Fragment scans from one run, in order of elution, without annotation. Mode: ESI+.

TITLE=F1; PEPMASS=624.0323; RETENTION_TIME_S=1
mz RelativeIntensity
475.9932 34
477.9868 50
540.0048 135
558.0141 53
622.0291 1000
$$$$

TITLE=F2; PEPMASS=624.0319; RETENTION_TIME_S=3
mz RelativeIntensity
393.9703 37
455.9855 37
475.9920 31
477.9873 48
540.0051 157
558.0144 44
622.0281 1000
624.0323 34
$$$$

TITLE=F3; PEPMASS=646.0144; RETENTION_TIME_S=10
mz RelativeIntensity
185.8835 79
207.0177 76
220.9347 89
386.3079 81
398.7757 76
404.0471 73
418.7523 76
465.5652 88
480.7430 91
487.7420 79
494.4936 88
503.4649 78
519.9327 91
531.0737 97
556.9274 88
559.0524 79
559.9515 108
644.0081 1000
$$$$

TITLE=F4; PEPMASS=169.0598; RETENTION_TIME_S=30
mz RelativeIntensity
92.0541 154
94.0725 88
99.0136 71
102.0464 72
103.0524 450
104.0561 953
105.0593 97
108.9970 84
118.9184 91
119.0648 173
120.0792 336
121.0824 1000
125.0704 72
132.0573 98
135.1074 83
141.0496 85
153.0122 75
165.0702 91
$$$$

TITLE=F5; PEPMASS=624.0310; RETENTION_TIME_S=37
mz RelativeIntensity
393.9707 30
475.9927 37
477.9875 43
540.0054 142
558.0156 44
622.0285 1000
$$$$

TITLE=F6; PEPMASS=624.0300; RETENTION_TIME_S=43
mz RelativeIntensity
475.9935 36
477.9882 43
540.0051 150
558.0161 42
622.0288 1000
624.0312 31
$$$$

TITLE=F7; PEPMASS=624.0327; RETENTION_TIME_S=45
mz RelativeIntensity
393.9693 38
415.9682 31
477.9893 52
540.0047 118
558.0143 44
622.0289 1000
$$$$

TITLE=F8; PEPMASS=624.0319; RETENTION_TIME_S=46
mz RelativeIntensity
393.9682 44
455.9862 32
475.9902 32
477.9871 48
540.0037 137
558.0150 55
622.0283 1000
624.0295 30
$$$$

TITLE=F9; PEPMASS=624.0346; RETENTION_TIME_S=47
mz RelativeIntensity
393.9698 32
477.9894 40
540.0051 127
558.0153 38
622.0288 1000
$$$$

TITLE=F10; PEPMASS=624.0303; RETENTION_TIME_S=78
mz RelativeIntensity
455.9854 31
475.9920 32
477.9855 53
540.0051 114
558.0141 44
622.0287 1000
624.0317 32
$$$$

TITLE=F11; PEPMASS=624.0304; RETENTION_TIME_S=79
mz RelativeIntensity
455.9854 35
475.9911 31
477.9882 55
540.0060 138
558.0161 42
622.0294 1000
$$$$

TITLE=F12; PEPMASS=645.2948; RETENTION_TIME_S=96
mz RelativeIntensity
130.0818 327
185.0925 1000
196.0631 337
213.0892 917
214.0859 383
229.1026 228
248.1612 429
258.1152 228
259.0929 247
298.1732 327
327.1243 320
355.8433 244
393.4719 228
587.7840 488
588.2797 360
588.7871 264
592.2499 231
645.2984 584
$$$$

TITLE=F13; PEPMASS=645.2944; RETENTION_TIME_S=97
mz RelativeIntensity
102.0528 266
147.1138 365
183.1482 372
185.0938 868
196.0611 468
213.0864 1000
217.0825 340
248.1587 581
346.1268 716
351.1994 252
359.2076 308
430.8694 262
467.9473 269
506.2487 390
579.7000 276
591.2235 262
622.8235 280
645.2859 603
$$$$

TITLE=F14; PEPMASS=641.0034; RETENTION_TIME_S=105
mz RelativeIntensity
95.9970 650
112.0879 639
185.0759 626
333.3869 650
382.9980 759
387.8194 1000
416.9543 904
423.9389 735
427.1389 639
434.2678 711
435.0811 639
498.4093 711
505.8659 699
523.7928 650
528.8517 928
549.6947 819
552.7459 711
602.0261 832
$$$$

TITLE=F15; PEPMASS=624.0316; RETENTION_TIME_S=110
mz RelativeIntensity
475.9918 37
477.9885 44
540.0039 137
558.0146 40
622.0288 1000
$$$$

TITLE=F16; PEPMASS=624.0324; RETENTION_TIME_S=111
mz RelativeIntensity
393.9676 37
475.9922 37
477.9861 47
540.0048 153
558.0157 45
622.0288 1000
624.0293 33
$$$$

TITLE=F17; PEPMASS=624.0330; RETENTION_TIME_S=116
mz RelativeIntensity
477.9887 52
540.0043 143
558.0150 38
622.0291 1000
$$$$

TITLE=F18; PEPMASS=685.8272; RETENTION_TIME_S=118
mz RelativeIntensity
130.9970 108
181.1037 108
332.0691 130
336.0340 108
373.4380 102
411.9663 120
477.9879 109
479.9184 113
517.0416 104
541.0027 115
548.0255 104
605.1007 135
609.6868 113
622.0278 1000
623.0186 351
624.0369 120
677.3150 108
677.8227 115
$$$$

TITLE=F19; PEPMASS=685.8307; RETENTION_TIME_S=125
mz RelativeIntensity
127.0826 105
154.0061 124
181.0931 105
253.2274 102
342.1322 107
374.0152 133
391.9457 102
437.4007 102
438.0627 112
447.3674 102
467.3192 104
487.2404 126
498.6761 121
510.2488 180
530.4275 105
622.0322 1000
623.0271 478
644.0023 146
$$$$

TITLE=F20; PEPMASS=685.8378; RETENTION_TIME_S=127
mz RelativeIntensity
171.1221 119
228.1455 101
310.1461 109
370.4095 105
426.9988 111
455.9276 103
463.6689 108
484.8969 105
509.7900 105
512.1653 124
532.2116 103
540.0184 119
569.0253 105
608.8072 108
622.0275 1000
623.0395 435
623.1032 106
685.8307 132
$$$$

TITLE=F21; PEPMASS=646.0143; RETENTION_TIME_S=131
mz RelativeIntensity
185.0948 151
248.1634 115
261.1361 130
362.9061 134
367.9585 115
403.3794 118
439.3925 130
442.1837 111
449.3733 118
464.8700 134
467.7322 118
477.8627 113
515.8702 109
517.0461 143
520.4322 109
563.3240 109
622.0193 177
644.0081 1000
$$$$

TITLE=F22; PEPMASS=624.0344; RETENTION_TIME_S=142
mz RelativeIntensity
393.9702 36
477.9860 42
540.0057 113
558.0153 38
622.0289 1000
624.0357 32
$$$$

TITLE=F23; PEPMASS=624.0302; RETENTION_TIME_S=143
mz RelativeIntensity
393.9714 32
413.9767 35
475.9947 45
477.9899 48
540.0060 136
558.0147 52
622.0288 1000
$$$$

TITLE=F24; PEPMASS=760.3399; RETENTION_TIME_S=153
mz RelativeIntensity
129.1023 614
148.0591 247
185.0899 301
196.0647 447
213.0863 1000
230.1499 414
231.0933 282
249.1092 360
374.1214 257
454.2194 379
460.2408 263
571.1820 313
602.0216 235
654.3031 259
677.9477 278
686.8057 271
695.9676 245
760.3391 896
$$$$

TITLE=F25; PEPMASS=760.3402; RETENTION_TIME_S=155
mz RelativeIntensity
129.1012 504
183.1511 249
185.0923 1000
213.0868 764
230.1491 708
242.1501 258
245.0841 230
249.1089 340
298.1714 258
326.1708 353
360.1718 229
442.1523 210
454.2296 280
475.1656 190
478.2421 192
669.3034 260
751.8540 227
760.3397 925
$$$$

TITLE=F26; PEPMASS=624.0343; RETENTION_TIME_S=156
mz RelativeIntensity
455.9891 32
475.9943 37
477.9880 38
540.0056 129
558.0163 46
622.0283 1000
$$$$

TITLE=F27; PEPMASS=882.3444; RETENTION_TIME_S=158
mz RelativeIntensity
199.1049 133
207.1102 197
213.0906 97
227.1019 225
236.1073 102
284.1215 96
319.1342 99
353.1546 133
371.1587 119
407.1595 107
458.1820 124
476.1992 1000
477.1992 156
591.2214 149
633.2516 175
690.2704 210
777.2986 134
882.3437 410
$$$$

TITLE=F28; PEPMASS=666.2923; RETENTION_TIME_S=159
mz RelativeIntensity
101.0700 115
185.0856 82
230.1112 197
242.0936 89
265.1199 96
269.1325 115
275.1717 78
376.1838 92
390.1196 90
393.9706 109
415.4074 89
430.4854 79
477.7236 79
508.2054 77
516.7340 78
540.0148 93
622.0302 1000
623.0244 78
$$$$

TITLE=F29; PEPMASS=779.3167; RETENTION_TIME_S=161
mz RelativeIntensity
120.0772 255
199.1048 269
227.1037 765
228.1040 167
234.1039 143
259.1106 213
284.1259 322
320.1265 317
371.1553 197
399.1552 143
460.2035 958
461.2026 256
528.2084 152
546.2188 193
603.2390 143
690.2663 355
691.2885 152
779.3185 1000
$$$$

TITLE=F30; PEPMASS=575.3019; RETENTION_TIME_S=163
mz RelativeIntensity
130.0903 149
185.1638 1000
186.1665 333
187.1091 230
189.0851 386
213.1581 395
217.0814 374
234.1454 433
272.0910 182
290.0999 745
300.1901 223
304.1157 225
316.1404 184
333.2104 326
383.1185 154
389.1731 148
432.2823 212
488.1612 142
$$$$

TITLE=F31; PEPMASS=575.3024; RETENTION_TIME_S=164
mz RelativeIntensity
185.1644 1000
187.1064 144
189.0874 294
213.1590 376
217.0812 407
234.1446 325
235.1510 137
268.0868 129
286.1013 162
290.0974 244
300.1938 131
304.1160 132
333.2126 194
361.1686 126
419.1417 126
470.1548 133
488.1638 176
506.1747 187
$$$$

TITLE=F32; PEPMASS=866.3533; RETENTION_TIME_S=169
mz RelativeIntensity
199.1077 193
207.1117 133
227.1022 323
235.1026 138
355.1620 425
389.1466 187
407.1587 161
460.2002 1000
461.2074 178
527.1993 290
633.2482 294
690.2596 165
691.2751 158
761.3001 671
762.3051 201
785.4141 138
816.9536 141
866.3523 758
$$$$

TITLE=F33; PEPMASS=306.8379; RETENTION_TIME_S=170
mz RelativeIntensity
103.0526 336
120.0795 1000
129.1006 368
130.0833 122
130.1012 170
156.1161 150
158.0886 262
158.9855 129
175.1187 304
199.1059 251
200.1319 124
207.1117 214
236.1540 154
249.1248 393
271.1746 124
288.1033 136
288.2035 216
303.6857 129
$$$$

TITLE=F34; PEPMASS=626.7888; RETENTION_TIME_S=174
mz RelativeIntensity
116.0670 206
155.0775 254
171.0724 210
198.0874 258
200.1080 185
216.0953 197
233.1257 169
264.1067 194
287.1313 181
288.1338 183
299.1311 185
311.1286 211
417.1890 171
417.9751 234
549.2720 332
554.2586 208
623.0307 195
624.0286 1000
$$$$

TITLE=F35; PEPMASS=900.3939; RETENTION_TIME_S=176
mz RelativeIntensity
110.0688 434
143.1208 371
205.1193 423
213.0851 418
216.0957 390
244.0883 473
284.1202 483
413.1613 390
528.1902 951
656.2435 758
691.8223 434
727.2797 592
820.3476 457
826.3523 478
832.0292 553
884.3791 634
884.8737 1000
885.3832 506
$$$$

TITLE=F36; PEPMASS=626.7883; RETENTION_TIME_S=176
mz RelativeIntensity
105.0651 362
129.0663 523
129.1035 250
159.0783 244
171.0786 248
172.1090 260
181.0680 264
216.0982 416
224.0965 208
233.1209 219
335.1736 226
339.8353 208
387.1909 242
419.1680 217
542.0076 293
549.2703 452
623.0339 425
624.0377 1000
$$$$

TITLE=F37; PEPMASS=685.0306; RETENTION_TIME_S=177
mz RelativeIntensity
110.0692 246
130.0501 215
183.1431 217
185.0948 235
196.0518 208
213.0910 243
216.0923 202
231.0873 193
248.1478 197
308.1552 305
386.6798 252
430.8695 193
477.9977 197
512.6739 180
551.2170 186
588.8936 178
622.0228 1000
623.0154 204
$$$$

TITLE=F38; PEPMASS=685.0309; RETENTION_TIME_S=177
mz RelativeIntensity
129.1008 137
155.0923 161
167.0786 153
181.0638 137
185.0954 207
189.0911 199
197.0104 129
200.1040 123
213.0906 190
266.1574 212
337.6851 137
373.0151 129
374.1201 171
471.8259 134
540.0135 123
576.1914 123
622.0237 1000
634.6976 171
$$$$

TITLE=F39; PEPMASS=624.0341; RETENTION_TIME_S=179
mz RelativeIntensity
393.9710 37
475.9925 32
477.9869 50
540.0045 119
558.0162 41
622.0286 1000
624.0294 30
$$$$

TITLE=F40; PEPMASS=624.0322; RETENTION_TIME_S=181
mz RelativeIntensity
393.9699 31
477.9888 47
540.0039 128
558.0151 42
622.0291 1000
$$$$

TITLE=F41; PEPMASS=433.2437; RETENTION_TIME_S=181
mz RelativeIntensity
117.0630 255
120.0781 524
130.0802 302
159.0764 388
162.0905 424
175.1169 357
177.0890 207
178.0925 238
186.0844 252
196.0621 245
199.1045 333
207.1130 1000
208.1124 219
213.0885 276
227.1045 326
236.1146 207
326.1361 281
331.2136 200
$$$$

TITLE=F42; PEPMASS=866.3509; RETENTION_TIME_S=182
mz RelativeIntensity
199.1056 138
207.1120 149
227.1022 315
235.1075 142
284.1229 184
371.1534 102
399.1471 85
407.1558 237
442.1913 117
460.2030 1000
461.2076 202
543.1989 92
632.2508 129
633.2539 120
690.2726 80
777.2971 166
778.3114 76
866.3481 572
$$$$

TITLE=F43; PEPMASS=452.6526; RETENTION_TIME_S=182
mz RelativeIntensity
110.0677 268
120.0786 1000
129.0994 813
130.0878 447
136.0774 437
147.1100 288
162.0948 422
201.1232 255
207.1134 783
284.0595 331
310.0319 386
322.1042 258
343.1107 331
359.2528 311
380.0874 338
394.1379 406
417.1296 374
435.1265 265
$$$$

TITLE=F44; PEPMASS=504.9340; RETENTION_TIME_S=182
mz RelativeIntensity
129.1016 1000
147.1138 267
157.0964 521
183.1495 719
193.1326 534
195.0734 265
211.1406 281
215.1423 279
221.1313 419
240.0960 530
249.1163 290
258.1456 306
262.1565 257
266.1485 464
276.1562 487
291.1317 267
308.1582 550
387.1842 423
$$$$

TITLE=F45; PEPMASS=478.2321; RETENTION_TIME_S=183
mz RelativeIntensity
101.0700 198
120.0818 255
133.0341 308
150.0599 328
167.0796 194
173.1284 1000
195.0744 172
201.1222 158
213.0847 578
214.0811 198
243.0760 156
260.1043 769
261.0917 699
262.1006 242
266.1285 152
278.1151 270
392.6826 169
420.0932 169
$$$$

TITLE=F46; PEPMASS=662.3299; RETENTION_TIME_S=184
mz RelativeIntensity
102.0546 416
106.0470 605
129.1023 722
183.1515 665
185.0935 432
193.1350 651
195.0755 887
212.1017 560
213.0851 411
216.1345 660
217.0826 514
220.1439 503
266.1487 1000
308.1583 873
313.1873 424
325.1820 511
326.1876 487
619.2954 492
$$$$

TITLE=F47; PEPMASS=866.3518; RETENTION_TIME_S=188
mz RelativeIntensity
118.0879 250
129.1011 300
185.0912 818
189.1282 323
196.0561 304
213.0867 1000
214.0902 256
326.1718 652
407.1610 285
442.1827 317
454.2278 494
460.2026 699
527.2582 286
727.3486 293
843.4119 563
844.4119 366
862.7217 260
866.3584 487
$$$$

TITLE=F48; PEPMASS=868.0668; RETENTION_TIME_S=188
mz RelativeIntensity
129.1034 362
183.1500 316
185.0916 726
196.0587 230
213.0872 1000
226.0831 237
227.1017 285
231.0910 308
326.1701 749
342.1319 278
343.1863 327
412.2157 298
454.2302 449
460.2007 472
633.2518 253
843.4221 659
866.3439 261
868.0672 451
$$$$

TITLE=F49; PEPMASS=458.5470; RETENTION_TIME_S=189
mz RelativeIntensity
110.0713 449
120.0794 638
127.0501 192
144.0795 343
162.0909 383
177.0952 151
198.0922 206
199.1086 163
200.1098 168
207.1136 1000
208.1143 232
227.0999 228
235.1094 154
251.1458 169
258.1487 187
267.1087 156
413.2130 226
442.1975 184
$$$$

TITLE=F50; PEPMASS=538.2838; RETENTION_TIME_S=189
mz RelativeIntensity
102.0568 220
136.0732 351
159.1133 1000
160.1100 233
187.1061 370
187.1442 823
201.0860 256
215.1327 204
229.1297 235
241.1100 218
254.1515 270
257.1569 328
272.1273 449
305.1774 289
317.1036 210
330.1699 237
418.2631 303
419.2617 266
$$$$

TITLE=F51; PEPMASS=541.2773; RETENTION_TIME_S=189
mz RelativeIntensity
102.0535 209
129.1005 213
136.0748 310
143.1197 252
147.1088 297
159.1137 748
173.1265 216
187.1443 1000
188.1470 233
207.0807 196
215.1371 282
233.0567 192
254.1128 207
343.1562 235
359.1962 241
366.1334 203
480.1711 224
490.2188 194
$$$$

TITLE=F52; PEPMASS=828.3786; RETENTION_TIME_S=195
mz RelativeIntensity
145.0594 188
171.1480 180
173.0553 143
227.0947 153
249.0965 131
251.1035 141
278.1012 144
302.0964 1000
303.1031 138
355.1565 153
356.1443 250
366.1626 136
401.1686 438
472.2302 163
474.1892 153
500.2389 168
640.2968 164
770.3769 133
$$$$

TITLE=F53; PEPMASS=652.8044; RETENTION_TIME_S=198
mz RelativeIntensity
102.0531 158
129.1012 1000
147.1124 291
169.0958 165
185.0899 164
209.0911 158
213.0873 329
226.1178 662
244.1279 444
245.0692 163
258.1458 515
276.1545 287
344.1277 254
389.2346 259
531.2737 142
544.2073 396
644.3161 161
652.8025 660
$$$$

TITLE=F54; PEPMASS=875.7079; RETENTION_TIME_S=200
mz RelativeIntensity
118.0904 368
129.0986 329
171.0781 459
185.0914 669
196.0621 459
213.0863 891
214.0909 380
243.1031 275
326.1705 594
454.2267 515
455.2259 282
550.1761 312
677.2668 263
710.2803 266
770.3221 275
776.6540 263
866.3474 469
875.7047 1000
$$$$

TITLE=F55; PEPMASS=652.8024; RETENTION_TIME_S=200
mz RelativeIntensity
129.1023 1000
130.1051 327
147.1102 396
198.1303 429
201.0872 262
213.0850 913
215.1345 372
226.1193 491
227.1061 394
244.1283 367
257.1187 239
276.1545 352
344.1323 394
360.1422 247
415.1675 394
517.2228 259
544.2051 539
652.8016 449
$$$$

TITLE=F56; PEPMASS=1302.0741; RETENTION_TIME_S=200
mz RelativeIntensity
187.0741 261
213.0874 278
299.1696 252
317.1757 217
343.1851 235
355.1155 276
413.1640 224
454.2255 396
528.1859 324
568.2708 307
727.2723 228
844.3689 1000
845.3772 267
880.3919 198
1208.0195 204
1243.5232 207
1293.0602 235
1302.0742 711
$$$$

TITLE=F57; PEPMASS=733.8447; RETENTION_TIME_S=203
mz RelativeIntensity
147.1111 101
199.0693 94
227.0666 500
228.0676 92
245.0767 468
248.1589 146
286.0998 123
288.1185 239
316.1142 1000
317.1174 224
349.2093 278
387.1509 901
388.1544 233
484.1665 109
486.2150 208
502.1730 122
520.1807 97
678.3619 94
$$$$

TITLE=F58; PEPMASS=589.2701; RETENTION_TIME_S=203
mz RelativeIntensity
129.0998 212
130.0835 150
157.1333 1000
158.1342 187
171.1130 247
183.1085 252
185.1292 655
185.1626 206
195.1127 150
205.1179 148
244.0978 166
272.1754 196
282.0945 148
455.2526 191
497.2094 191
499.1143 171
553.7643 169
587.3983 195
$$$$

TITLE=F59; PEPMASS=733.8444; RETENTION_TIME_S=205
mz RelativeIntensity
217.0828 137
227.0657 741
228.0721 182
245.0772 284
246.0850 146
248.1591 169
258.1085 176
286.1015 207
288.1189 231
316.1141 851
317.1151 210
387.1491 1000
388.1548 132
486.2090 138
487.2183 163
502.1695 136
644.0032 231
702.3001 148
$$$$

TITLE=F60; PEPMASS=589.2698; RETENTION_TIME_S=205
mz RelativeIntensity
136.0742 228
140.0776 234
147.0691 173
147.1110 179
157.1313 1000
169.0968 161
185.1265 458
243.1418 190
244.0932 157
272.1699 161
284.2014 166
314.1514 186
325.1424 166
404.2273 153
459.8374 172
569.1239 159
570.1309 190
587.1194 168
$$$$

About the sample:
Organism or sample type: Mus musculus
MS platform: maXis
Preparation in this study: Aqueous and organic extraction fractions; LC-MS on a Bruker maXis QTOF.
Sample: extract: aqueous
Project: Mouse dataset
Keywords: Mouse
